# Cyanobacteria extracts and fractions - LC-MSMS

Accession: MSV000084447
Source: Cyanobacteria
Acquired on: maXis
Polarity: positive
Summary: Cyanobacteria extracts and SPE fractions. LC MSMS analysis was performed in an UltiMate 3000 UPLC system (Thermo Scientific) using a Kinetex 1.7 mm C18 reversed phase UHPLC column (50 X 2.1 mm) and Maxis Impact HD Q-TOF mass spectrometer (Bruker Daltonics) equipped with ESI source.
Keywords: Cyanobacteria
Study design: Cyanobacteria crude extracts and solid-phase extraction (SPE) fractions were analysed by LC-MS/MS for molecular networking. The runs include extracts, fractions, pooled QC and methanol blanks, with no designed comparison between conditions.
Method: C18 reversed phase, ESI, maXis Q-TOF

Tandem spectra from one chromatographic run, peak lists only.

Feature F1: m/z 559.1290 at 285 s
ions = {185.076: 4, 333.020: 3, 407.006: 4, 423.987: 5, 559.127: 100}

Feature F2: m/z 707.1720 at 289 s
ions = {84.921: 6, 184.050: 40, 468.329: 6, 474.373: 6, 490.845: 6, 622.030: 12, 644.022: 8, 707.176: 100}

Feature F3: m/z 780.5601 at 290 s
ions = {86.064: 7, 157.060: 14, 184.051: 100, 185.055: 6, 454.794: 6, 500.416: 5, 778.618: 6, 780.559: 18}

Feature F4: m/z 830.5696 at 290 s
ions = {86.063: 4, 140.041: 4, 184.052: 100, 185.055: 10, 437.191: 5, 478.925: 6, 577.233: 7, 644.016: 4, 680.081: 4, 829.030: 13, 830.576: 9}

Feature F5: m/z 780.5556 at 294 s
ions = {157.057: 38, 184.053: 100, 185.056: 10, 524.828: 6, 571.752: 5, 622.041: 5, 644.003: 5, 778.526: 9}

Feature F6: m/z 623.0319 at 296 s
ions = {125.963: 4, 289.930: 5, 291.925: 4, 331.943: 10, 351.951: 6, 353.945: 4, 373.958: 4, 393.962: 18, 413.970: 10, 415.966: 11, 455.984: 18, 457.976: 4, 475.990: 18, 477.985: 29, 478.986: 4, 540.003: 85, 541.008: 9, 558.016: 26, 623.032: 100}

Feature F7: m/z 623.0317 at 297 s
ions = {125.963: 4, 289.930: 7, 290.915: 4, 291.926: 4, 311.936: 4, 329.947: 4, 331.944: 12, 351.951: 9, 353.947: 4, 373.956: 4, 393.963: 23, 413.971: 14, 415.966: 14, 455.982: 20, 457.978: 5, 475.990: 20, 477.986: 36, 540.004: 96, 541.007: 12, 558.015: 31, 623.032: 100}

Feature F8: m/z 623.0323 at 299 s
ions = {289.930: 6, 331.942: 11, 351.949: 6, 353.947: 4, 393.964: 18, 413.970: 12, 415.966: 12, 455.982: 16, 457.979: 4, 475.990: 19, 477.985: 32, 478.982: 4, 540.003: 84, 541.007: 9, 558.015: 27, 623.032: 100}

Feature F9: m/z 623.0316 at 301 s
ions = {269.923: 4, 287.935: 4, 289.930: 5, 290.916: 4, 291.925: 4, 331.943: 11, 333.939: 5, 351.950: 8, 353.946: 5, 393.963: 20, 413.969: 12, 415.965: 11, 455.984: 15, 457.980: 6, 475.990: 18, 477.985: 32, 478.986: 4, 540.004: 85, 541.006: 9, 558.016: 27, 623.032: 100}

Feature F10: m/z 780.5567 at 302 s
ions = {157.061: 10, 184.052: 100, 185.052: 5, 186.058: 3, 317.937: 4, 622.025: 4, 650.044: 3, 780.552: 3}

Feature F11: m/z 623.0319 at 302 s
ions = {269.922: 4, 289.931: 6, 290.915: 4, 331.943: 9, 351.952: 6, 393.964: 19, 413.970: 13, 415.966: 10, 455.983: 16, 457.981: 5, 475.988: 18, 477.986: 29, 540.004: 86, 541.007: 10, 558.015: 27, 623.032: 100}

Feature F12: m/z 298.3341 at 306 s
ions = {83.049: 7, 84.926: 6, 105.039: 10, 111.049: 6, 131.059: 6, 162.897: 11, 186.201: 66, 187.200: 9, 207.013: 5, 266.983: 5, 283.016: 6, 298.333: 100}

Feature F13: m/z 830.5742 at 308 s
ions = {184.052: 100, 185.054: 10, 301.053: 3, 355.057: 3, 484.318: 3, 573.479: 3, 577.235: 3, 747.007: 3, 829.044: 5, 830.566: 3}

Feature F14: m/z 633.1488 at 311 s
ions = {488.875: 5, 633.148: 100}

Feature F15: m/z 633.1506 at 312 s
ions = {411.833: 4, 488.481: 4, 494.491: 5, 633.147: 100}

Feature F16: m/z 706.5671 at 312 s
ions = {184.052: 84, 185.054: 6, 282.145: 5, 337.164: 5, 428.338: 5, 446.342: 5, 486.795: 5, 602.021: 5, 644.015: 8, 668.930: 5, 706.565: 100}

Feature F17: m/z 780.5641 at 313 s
ions = {157.061: 6, 184.052: 100, 185.051: 4, 582.811: 2, 684.897: 2, 778.625: 3, 780.557: 8}

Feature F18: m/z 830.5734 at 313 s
ions = {124.971: 3, 184.052: 100, 355.065: 2, 747.007: 3, 829.036: 7, 830.579: 8}

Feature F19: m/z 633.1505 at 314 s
ions = {317.197: 5, 622.028: 6, 633.148: 100}

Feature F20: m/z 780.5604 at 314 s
ions = {157.059: 6, 184.051: 100, 185.055: 8, 409.248: 2, 490.460: 2, 503.023: 2, 778.619: 3, 780.554: 8}

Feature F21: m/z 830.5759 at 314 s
ions = {86.057: 3, 159.947: 2, 184.053: 100, 185.053: 5, 186.055: 3, 226.936: 2, 299.047: 4, 350.881: 2, 355.065: 4, 496.227: 2, 522.378: 2, 685.010: 2, 829.057: 4, 830.580: 9}

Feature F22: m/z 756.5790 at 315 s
ions = {86.065: 6, 149.019: 4, 184.052: 100, 185.055: 5, 226.930: 5, 296.100: 4, 299.055: 7, 437.183: 5, 440.840: 5, 446.341: 6, 754.544: 8, 756.579: 77}

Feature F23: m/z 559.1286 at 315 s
ions = {125.999: 6, 230.124: 4, 257.886: 4, 339.176: 4, 422.866: 4, 431.429: 4, 559.130: 100}

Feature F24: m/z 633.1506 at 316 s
ions = {294.878: 4, 317.194: 7, 633.150: 100}

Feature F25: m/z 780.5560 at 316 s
ions = {124.969: 2, 157.060: 7, 184.052: 100, 185.056: 4, 710.756: 2, 778.633: 3, 780.559: 7}

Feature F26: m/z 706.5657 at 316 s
ions = {184.051: 80, 185.058: 7, 236.131: 6, 278.887: 5, 337.153: 7, 446.342: 4, 496.365: 6, 644.018: 8, 645.013: 8, 704.523: 6, 706.562: 100}

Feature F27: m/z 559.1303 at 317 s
ions = {185.076: 9, 436.945: 5, 556.341: 6, 559.128: 100}

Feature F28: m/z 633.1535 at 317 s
ions = {312.129: 6, 598.271: 8, 633.149: 100}

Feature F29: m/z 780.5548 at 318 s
ions = {86.062: 4, 124.975: 3, 157.057: 7, 184.051: 100, 185.053: 4, 367.854: 2, 476.295: 2, 778.625: 6, 780.559: 7}

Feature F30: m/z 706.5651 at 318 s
ions = {184.051: 88, 185.064: 4, 343.212: 4, 474.305: 4, 562.740: 4, 644.008: 11, 706.561: 100}

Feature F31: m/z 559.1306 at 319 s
ions = {288.907: 5, 306.981: 4, 556.264: 4, 559.130: 100}

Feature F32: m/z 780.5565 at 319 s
ions = {86.065: 3, 157.060: 9, 184.052: 100, 185.056: 7, 778.618: 3, 780.553: 5}

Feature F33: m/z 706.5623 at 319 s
ions = {130.982: 3, 184.052: 68, 185.056: 5, 203.999: 4, 220.858: 3, 223.154: 3, 236.130: 4, 446.347: 4, 447.353: 4, 474.376: 3, 502.855: 4, 564.530: 4, 574.073: 4, 644.013: 14, 666.126: 3, 704.542: 4, 706.566: 100}

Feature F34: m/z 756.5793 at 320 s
ions = {139.023: 5, 184.052: 100, 185.054: 7, 239.075: 5, 299.052: 7, 355.063: 4, 446.343: 5, 546.367: 6, 556.793: 4, 754.541: 8, 756.581: 85}

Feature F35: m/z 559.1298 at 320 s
ions = {95.054: 4, 185.079: 6, 252.910: 4, 390.905: 4, 410.811: 4, 549.258: 4, 559.128: 100}

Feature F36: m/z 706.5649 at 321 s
ions = {184.052: 58, 185.059: 6, 216.911: 4, 236.134: 8, 339.133: 4, 390.207: 4, 428.331: 4, 428.779: 4, 446.342: 6, 474.378: 5, 475.379: 5, 623.037: 6, 644.015: 13, 704.522: 3, 706.563: 100}

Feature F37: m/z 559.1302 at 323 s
ions = {125.994: 5, 185.077: 7, 325.816: 4, 356.832: 4, 515.237: 5, 559.129: 100}

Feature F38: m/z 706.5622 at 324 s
ions = {101.084: 4, 147.089: 4, 184.051: 72, 264.131: 4, 446.340: 7, 468.331: 8, 474.381: 9, 496.378: 5, 550.993: 4, 644.010: 9, 706.559: 100}

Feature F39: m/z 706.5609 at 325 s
ions = {184.052: 59, 185.055: 6, 428.337: 3, 434.880: 4, 444.806: 3, 446.338: 6, 447.363: 3, 468.343: 4, 475.386: 4, 496.353: 8, 580.487: 4, 602.023: 4, 644.008: 12, 704.530: 6, 706.564: 100}

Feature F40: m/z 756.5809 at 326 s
ions = {124.972: 7, 184.019: 4, 184.052: 100, 185.053: 6, 221.066: 5, 299.047: 4, 355.058: 3, 754.546: 13, 756.583: 89}
